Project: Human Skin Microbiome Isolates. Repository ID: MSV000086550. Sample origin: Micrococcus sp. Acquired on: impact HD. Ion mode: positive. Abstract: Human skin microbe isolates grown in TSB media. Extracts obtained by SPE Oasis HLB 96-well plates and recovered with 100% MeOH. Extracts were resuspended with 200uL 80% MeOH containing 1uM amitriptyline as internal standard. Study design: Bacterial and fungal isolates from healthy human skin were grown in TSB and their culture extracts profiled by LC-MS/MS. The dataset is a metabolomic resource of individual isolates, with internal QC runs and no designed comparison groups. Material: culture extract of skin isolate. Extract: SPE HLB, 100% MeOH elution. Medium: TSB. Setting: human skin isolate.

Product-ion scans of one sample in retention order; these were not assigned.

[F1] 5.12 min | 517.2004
517.1987;999 | 184.0527;209 | 515.3739;90 | 148.9874;44 | 425.1909;38 | 130.9747;32 | 264.9775;29 | 246.9689;27

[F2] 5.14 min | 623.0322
540.0037;999 | 623.0319;914 | 477.9849;401 | 558.0142;326 | 393.9640;258 | 475.9903;224 | 455.9824;206 | 415.9662;143 | 413.9714;142 | 331.9434;137 | 541.0058;107 | 351.9499;87 | 289.9303;74 | 457.9775;68 | 353.9464;51 | 333.9409;50 | 291.9261;49 | 373.9568;45 | 287.9356;44 | 478.9814;42 | 125.9639;41 | 290.9159;41 | 329.9481;40 | 395.9588;40 | 269.9231;40 | 391.9681;38

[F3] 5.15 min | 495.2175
493.3092;999 | 495.2168;362 | 105.0038;242 | 439.1578;63 | 211.0647;50 | 301.1367;34 | 373.1762;32 | 184.0515;30 | 148.9880;30 | 219.0902;27 | 229.0637;27

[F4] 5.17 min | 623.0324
540.0042;999 | 623.0316;989 | 477.9857;388 | 558.0146;329 | 393.9639;243 | 475.9902;224 | 455.9828;183 | 415.9663;150 | 413.9706;138 | 331.9445;126 | 541.0057;99 | 351.9521;84 | 457.9793;70 | 289.9315;67 | 269.9225;52 | 395.9604;49 | 353.9474;46 | 478.9838;44 | 329.9474;43 | 290.9167;43 | 287.9342;43 | 125.9646;39

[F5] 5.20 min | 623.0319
540.0039;999 | 623.0317;914 | 477.9849;399 | 558.0158;332 | 393.9633;224 | 475.9890;217 | 455.9831;196 | 413.9708;150 | 415.9660;144 | 331.9438;122 | 541.0070;101 | 351.9504;89 | 289.9302;72 | 457.9780;58 | 373.9575;47 | 559.0170;45 | 269.9234;44 | 329.9480;44 | 353.9473;43 | 291.9271;41 | 395.9593;39 | 333.9408;39 | 478.9864;39 | 125.9640;38 | 287.9350;38

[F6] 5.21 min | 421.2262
421.2267;999 | 321.1325;939 | 146.9575;687 | 130.9762;603 | 148.9886;594 | 221.0371;321 | 419.1805;223 | 167.0000;190 | 322.1326;160 | 203.0252;159 | 112.9621;138 | 155.0591;117 | 211.1274;115 | 100.9582;113 | 141.0627;95 | 98.9439;94 | 311.9330;92 | 415.9679;92 | 297.9803;74 | 82.9468;71 | 287.9346;70 | 58.9238;67 | 393.9619;67 | 105.0056;66 | 351.9410;66

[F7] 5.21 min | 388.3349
283.2509;999 | 132.0762;893 | 284.2550;300 | 388.3330;160 | 130.9748;148 | 148.9879;103 | 114.0647;95 | 167.0015;91 | 115.0098;88 | 150.0846;82 | 88.0444;82 | 105.0042;50 | 84.0484;47

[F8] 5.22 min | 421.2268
321.1328;999 | 130.9754;972 | 421.2270;926 | 148.9886;498 | 146.9581;447 | 419.1759;323 | 221.0390;287 | 166.9998;190 | 331.9428;183 | 393.9630;183 | 211.1222;171 | 118.9739;153 | 203.0262;140 | 419.2729;115 | 419.3035;114 | 415.9693;112 | 150.9895;107 | 123.0145;104 | 141.0636;100 | 114.1011;96 | 112.9618;92 | 351.9503;91 | 107.0561;89 | 136.0528;89 | 185.0150;89

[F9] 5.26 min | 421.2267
130.9752;999 | 148.9879;795 | 167.0026;535 | 146.9567;519 | 421.2263;515 | 112.9630;410 | 321.1328;406 | 98.9444;336 | 100.9603;282 | 228.9617;258 | 221.0374;210 | 205.0166;196 | 211.1246;196 | 175.0045;170 | 393.9633;156 | 150.9843;132 | 177.0078;132 | 362.2531;132

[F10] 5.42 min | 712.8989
231.0629;999 | 201.1049;488 | 417.1382;487 | 302.1067;430 | 86.0629;387 | 229.1012;261 | 286.1255;243 | 129.0750;210 | 399.1258;209 | 530.2248;196 | 199.1589;194 | 203.0662;192 | 284.1493;177 | 247.0586;173 | 418.1446;137 | 258.0948;130 | 274.1069;130 | 371.1846;129 | 537.4790;123 | 159.0675;122 | 300.1433;108 | 303.1060;106 | 147.0892;101 | 232.0636;101 | 226.1034;100 | 341.2593;100 | 143.0550;91 | 176.0147;90

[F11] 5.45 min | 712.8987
231.0628;999 | 201.1043;581 | 302.1045;541 | 417.1358;515 | 86.0637;358 | 258.0947;346 | 530.2273;304 | 284.1484;301 | 199.1618;259 | 286.1286;247 | 129.0769;242 | 399.1283;235 | 229.1019;231 | 537.4860;216 | 189.0677;205 | 300.1473;173 | 227.1593;171 | 247.0581;170 | 274.1078;161 | 176.0155;157 | 531.2271;134 | 232.0699;127 | 546.8217;127 | 203.0677;123 | 161.0685;122 | 173.1036;118 | 194.9818;114 | 159.0671;109

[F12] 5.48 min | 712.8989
231.0631;999 | 302.1045;426 | 229.1016;371 | 417.1360;368 | 201.1050;305 | 247.0583;273 | 258.0938;250 | 300.1425;193 | 274.1070;189 | 286.1301;189 | 418.1390;181 | 129.0744;174 | 530.2255;173 | 203.0635;170 | 86.0644;165 | 194.9826;144 | 232.0664;136 | 189.0668;132 | 342.1927;123 | 538.4882;122 | 341.2629;118 | 433.1332;113 | 199.1606;108 | 227.1581;107 | 318.1030;106 | 176.0172;97 | 399.1266;95 | 387.1802;89

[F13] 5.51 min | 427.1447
309.2695;999 | 427.1455;973 | 148.9909;378 | 130.9745;309 | 123.0893;275

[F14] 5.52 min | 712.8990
231.0635;999 | 417.1365;801 | 201.1041;554 | 229.1025;395 | 302.1060;378 | 258.0958;250 | 86.0640;244 | 286.1294;241 | 284.1519;213 | 399.1288;185 | 247.0564;183 | 129.0741;162 | 203.0638;156 | 341.2557;130 | 176.0155;129 | 187.1247;124 | 219.0633;122 | 418.1392;122 | 199.1603;118 | 232.0653;114 | 530.2288;111 | 664.4215;103 | 189.0681;100 | 385.2027;100 | 202.1094;98 | 342.1958;96 | 194.9869;96 | 233.0589;95

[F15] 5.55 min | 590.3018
311.2841;999 | 312.2887;323 | 510.3425;53 | 244.0690;51 | 547.2805;24 | 313.2913;22 | 511.3427;21

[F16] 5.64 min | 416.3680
311.2840;999 | 132.0759;921 | 312.2885;311 | 416.3674;304 | 114.0635;115 | 133.0800;60 | 150.0899;55 | 313.2897;53 | 283.2482;47 | 70.0306;44 | 88.0432;33 | 119.0576;31 | 109.0744;27 | 267.1304;27

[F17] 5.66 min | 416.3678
311.2842;999 | 132.0755;826 | 312.2870;424 | 416.3665;233 | 133.0802;134 | 114.0628;123 | 150.0891;101 | 115.0088;77

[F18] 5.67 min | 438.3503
395.1587;999 | 438.3488;576 | 132.0764;261 | 396.1625;201 | 229.1422;82 | 133.0802;52 | 326.2007;50 | 84.0478;47 | 183.1281;47

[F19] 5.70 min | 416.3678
132.0757;999 | 311.2845;739 | 312.2901;278 | 416.3662;209 | 251.0340;174 | 150.0895;106 | 313.2887;82 | 88.0436;74 | 133.0805;66 | 307.0961;63 | 70.0298;60 | 119.0576;47 | 114.0622;46 | 363.1570;44 | 252.0309;39

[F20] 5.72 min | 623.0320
540.0048;999 | 623.0319;891 | 477.9857;404 | 558.0144;326 | 393.9639;203 | 475.9892;203 | 455.9831;187 | 413.9713;143 | 415.9664;120 | 331.9431;102 | 541.0061;89 | 351.9524;86 | 289.9319;78 | 457.9763;55 | 269.9233;46 | 290.9148;44 | 287.9367;44 | 353.9468;43 | 329.9493;40 | 395.9612;40 | 478.9862;40 | 125.9642;39

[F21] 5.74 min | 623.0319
540.0042;999 | 623.0320;889 | 477.9857;393 | 558.0167;317 | 475.9899;220 | 455.9840;214 | 393.9629;214 | 415.9673;144 | 413.9717;135 | 331.9433;128 | 351.9515;94 | 541.0078;89 | 289.9316;83 | 457.9801;68 | 353.9478;50 | 290.9145;49 | 269.9238;46 | 329.9465;45 | 373.9577;43 | 478.9816;42 | 287.9372;38 | 416.9566;37 | 395.9597;37 | 391.9684;37

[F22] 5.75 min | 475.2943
251.0321;999 | 307.0985;836 | 363.1632;687 | 364.1678;171 | 252.0359;154 | 308.1013;124 | 419.2253;43 | 309.1061;29 | 245.0467;25 | 325.1102;25 | 269.0464;23

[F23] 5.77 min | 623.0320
540.0036;999 | 623.0312;920 | 477.9858;406 | 558.0149;317 | 393.9635;236 | 475.9891;224 | 455.9840;206 | 415.9662;163 | 413.9701;145 | 331.9443;136 | 541.0063;113 | 351.9517;100 | 289.9306;69 | 457.9788;65 | 269.9229;58 | 290.9152;57 | 353.9471;50 | 333.9396;46 | 287.9344;45 | 395.9586;44 | 329.9474;44 | 373.9552;43 | 311.9377;42

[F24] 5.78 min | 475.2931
251.0323;999 | 307.0984;832 | 363.1645;672 | 308.1006;279 | 252.0366;160 | 364.1675;155 | 419.2261;68 | 105.0062;56 | 473.3212;37 | 148.0957;34 | 195.0653;34 | 229.0687;33 | 138.9976;33 | 225.0189;33

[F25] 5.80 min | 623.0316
540.0040;999 | 623.0318;907 | 477.9859;382 | 558.0143;318 | 475.9898;228 | 455.9827;211 | 393.9641;204 | 413.9717;150 | 415.9668;134 | 331.9445;132 | 541.0051;103 | 351.9512;87 | 289.9313;68 | 457.9794;67 | 353.9478;60 | 269.9238;48 | 333.9402;45 | 373.9545;45 | 291.9268;45 | 125.9643;44 | 395.9586;44 | 478.9866;42 | 329.9494;41 | 290.9144;39 | 287.9351;39

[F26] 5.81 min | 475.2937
251.0316;999 | 307.0980;910 | 363.1641;812 | 308.1006;346 | 252.0359;257 | 364.1660;223 | 420.2306;43 | 473.3226;40 | 299.0546;39 | 419.2371;37 | 229.1403;30

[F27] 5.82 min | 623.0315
540.0040;999 | 623.0317;918 | 477.9856;361 | 558.0154;317 | 475.9890;255 | 393.9637;243 | 455.9831;201 | 413.9712;150 | 415.9671;128 | 331.9442;123 | 541.0076;91 | 351.9514;86 | 289.9320;81 | 457.9781;67 | 353.9477;57 | 373.9555;43 | 290.9155;43 | 269.9227;42 | 478.9845;39 | 352.9366;39

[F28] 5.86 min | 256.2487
256.2495;999 | 88.0435;101 | 102.0609;56 | 229.0469;49

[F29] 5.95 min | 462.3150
462.3149;999 | 350.1862;125 | 351.1826;43 | 299.0474;34 | 355.0564;26 | 225.0316;26 | 181.0629;24 | 352.1962;23

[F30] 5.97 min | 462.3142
462.3145;999 | 350.1820;152 | 299.0520;39 | 225.0224;31 | 351.1903;26 | 223.1355;23 | 300.0486;21

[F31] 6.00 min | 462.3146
462.3152;999 | 350.1852;95 | 351.1895;43 | 459.3559;32 | 207.0120;25

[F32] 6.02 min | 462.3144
462.3159;999 | 350.1871;75 | 351.1897;72 | 333.1557;28 | 299.0498;28

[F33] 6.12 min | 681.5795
115.0587;999 | 681.5770;571 | 351.2902;493 | 369.3023;419 | 352.2749;208 | 483.2273;150 | 370.3002;147 | 116.0417;144 | 159.0530;131 | 133.0718;114 | 507.4393;113 | 333.2793;92 | 70.0287;65 | 200.9326;62 | 230.0997;60 | 437.1946;60 | 184.0539;59 | 79.0208;53

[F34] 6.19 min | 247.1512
124.0597;999 | 148.0629;320 | 120.0527;175 | 154.0508;123 | 107.0319;84 | 165.0922;84 | 98.0308;62 | 245.1144;47

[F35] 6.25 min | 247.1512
124.0604;999 | 148.0627;359 | 120.0543;304 | 98.0289;115 | 154.0469;88 | 107.0302;73 | 165.0905;61 | 125.0622;44

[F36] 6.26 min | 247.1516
124.0599;999 | 120.0526;239 | 148.0625;204 | 154.0489;135 | 107.0321;124 | 165.0932;83 | 125.0638;57 | 98.0293;43 | 153.0430;40

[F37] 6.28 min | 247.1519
124.0598;999 | 120.0532;274 | 148.0629;235 | 154.0499;144 | 83.0282;128 | 107.0319;85 | 125.0615;58 | 98.0307;52 | 165.0896;47 | 70.0316;39 | 137.0414;35 | 189.0924;33

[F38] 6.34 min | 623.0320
540.0043;999 | 623.0323;863 | 477.9859;403 | 558.0153;322 | 475.9900;239 | 455.9828;218 | 393.9638;214 | 413.9706;144 | 415.9666;140 | 331.9438;124 | 541.0067;113 | 351.9504;91 | 289.9308;71 | 353.9467;63 | 457.9805;60 | 373.9561;57 | 287.9360;55 | 269.9235;52 | 395.9596;50 | 291.9264;45 | 333.9404;42 | 329.9474;40 | 290.9160;38 | 125.9648;37 | 274.9186;36

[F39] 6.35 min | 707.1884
707.1870;999 | 341.2592;92 | 537.4832;60 | 357.0543;25 | 397.3360;24 | 198.9522;20 | 705.5007;19 | 379.3165;19 | 342.2553;18 | 704.5668;16

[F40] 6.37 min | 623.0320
540.0040;999 | 623.0322;854 | 477.9857;378 | 558.0158;326 | 393.9639;264 | 475.9902;240 | 455.9833;208 | 413.9712;155 | 415.9663;138 | 331.9447;123 | 541.0067;108 | 289.9318;87 | 351.9529;72 | 457.9782;61 | 353.9476;54 | 287.9343;44 | 291.9270;44 | 395.9601;43 | 269.9241;43 | 333.9388;43 | 290.9155;42 | 373.9575;38

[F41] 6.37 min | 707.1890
707.1885;999 | 537.4857;39 | 198.9566;25 | 115.0575;24 | 341.2640;23 | 704.5642;18 | 223.0473;16 | 539.4957;15 | 705.5175;15 | 377.3024;14 | 378.2902;13 | 381.2885;11 | 559.1329;11

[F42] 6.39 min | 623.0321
540.0043;999 | 623.0318;859 | 477.9859;364 | 558.0154;323 | 393.9647;249 | 475.9901;235 | 455.9826;200 | 413.9701;137 | 415.9669;124 | 331.9438;110 | 541.0068;94 | 351.9505;89 | 457.9792;66 | 289.9315;62 | 125.9643;50 | 353.9462;46 | 287.9367;45 | 373.9576;44 | 329.9481;42 | 290.9145;42 | 291.9260;41 | 269.9239;40 | 478.9799;39

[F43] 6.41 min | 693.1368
693.1357;999 | 194.9836;542 | 675.1226;506 | 676.1257;411 | 677.1260;249 | 523.4706;187 | 311.2839;185 | 678.1191;90 | 496.4436;80 | 521.4587;77 | 312.2845;65 | 495.4388;65 | 522.4547;61 | 123.0896;47 | 690.4363;43 | 195.9860;42 | 524.4679;41 | 691.4356;41 | 95.0531;38 | 97.0684;36 | 71.0507;32 | 305.1046;31 | 689.4380;30

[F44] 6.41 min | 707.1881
707.1868;999 | 705.5146;117 | 537.4895;107 | 341.2611;86 | 198.9531;63 | 381.2957;46 | 538.4857;30 | 379.3192;25 | 140.8770;25

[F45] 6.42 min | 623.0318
540.0045;999 | 623.0314;930 | 477.9849;367 | 558.0148;323 | 475.9898;239 | 393.9633;220 | 455.9824;199 | 413.9698;157 | 415.9671;132 | 331.9432;117 | 541.0070;104 | 351.9513;93 | 457.9786;74 | 289.9295;64 | 353.9468;53 | 125.9649;51 | 287.9359;49 | 269.9230;49 | 395.9597;42 | 329.9490;41 | 333.9414;40 | 373.9561;39 | 291.9270;39 | 478.9874;38

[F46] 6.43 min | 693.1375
693.1360;999 | 194.9839;932 | 675.1245;493 | 523.4708;370 | 676.1248;273 | 677.1201;259 | 311.2798;212 | 521.4576;156 | 495.4361;135 | 97.0696;127 | 522.4500;117 | 312.2852;107 | 690.4390;83 | 524.4738;80 | 95.0543;72 | 195.9867;72 | 184.0579;65 | 678.1282;65 | 109.0722;62 | 306.0833;57 | 305.1009;55 | 691.4409;54 | 689.4531;53 | 593.5613;51 | 517.4172;49 | 691.3235;49 | 196.9890;47 | 497.4399;45

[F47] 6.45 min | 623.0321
540.0037;999 | 623.0317;877 | 477.9857;360 | 558.0147;317 | 393.9633;250 | 475.9900;229 | 455.9822;192 | 413.9696;165 | 415.9670;141 | 331.9443;101 | 541.0056;96 | 351.9508;92 | 289.9312;79 | 457.9782;68 | 373.9553;61 | 287.9351;51 | 353.9488;47 | 290.9153;46 | 125.9649;42 | 329.9499;42 | 269.9243;40 | 311.9365;40 | 333.9416;39 | 478.9860;37

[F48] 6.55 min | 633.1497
633.1483;999 | 357.0591;116 | 355.0593;54 | 223.0468;47 | 358.0629;44 | 356.0632;36 | 224.0455;34 | 225.0345;28 | 299.0509;28 | 301.0457;27 | 359.0209;27 | 227.0237;25 | 284.9967;24 | 361.0213;23 | 226.0281;23 | 300.0531;19 | 286.9913;19 | 630.3218;19 | 266.9905;19 | 372.0876;19 | 430.0753;18 | 373.0955;14

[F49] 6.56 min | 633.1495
633.1490;999 | 357.0612;96 | 355.0614;58 | 285.0019;41 | 356.0610;36 | 223.0466;35 | 301.0472;34 | 225.0263;31 | 286.9947;27 | 299.0500;27 | 225.0439;24 | 361.0199;22 | 224.0470;21 | 300.0489;16 | 285.9982;14 | 359.0236;13 | 226.0431;12 | 358.0663;12 | 360.0219;11 | 302.0519;10 | 226.0307;10 | 91.0271;10 | 631.4897;10 | 283.0277;9 | 227.0274;9 | 281.0385;9 | 359.0638;8 | 373.0958;8

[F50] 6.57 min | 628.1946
355.0620;999 | 284.9971;462 | 223.0460;441 | 299.0487;368 | 356.0611;363 | 225.0263;341 | 357.0596;204 | 359.0210;194 | 285.9974;127 | 281.0370;127 | 300.0511;121 | 371.0949;120 | 341.0102;102 | 73.0117;102 | 266.9852;100 | 360.0237;89 | 301.0507;81 | 372.0938;77 | 429.0797;73 | 297.0708;70 | 286.9932;69 | 224.0474;67 | 625.0363;60 | 149.0222;59 | 373.0912;47 | 430.0867;47 | 167.0326;44 | 282.0383;35

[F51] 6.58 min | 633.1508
633.1498;999 | 357.0594;141 | 223.0486;55 | 355.0621;55 | 356.0647;49 | 284.9969;44 | 299.0500;43 | 225.0399;34 | 286.9952;33 | 301.0476;30 | 361.0190;28 | 285.9971;26 | 226.0256;25 | 358.0598;23 | 227.0225;21 | 302.0558;20 | 359.0204;20 | 268.9826;19 | 224.0545;18 | 266.9836;17 | 300.0501;17 | 359.0543;15 | 631.4822;14 | 73.0129;14 | 167.0349;13 | 431.0786;12 | 360.0205;12 | 149.0209;10
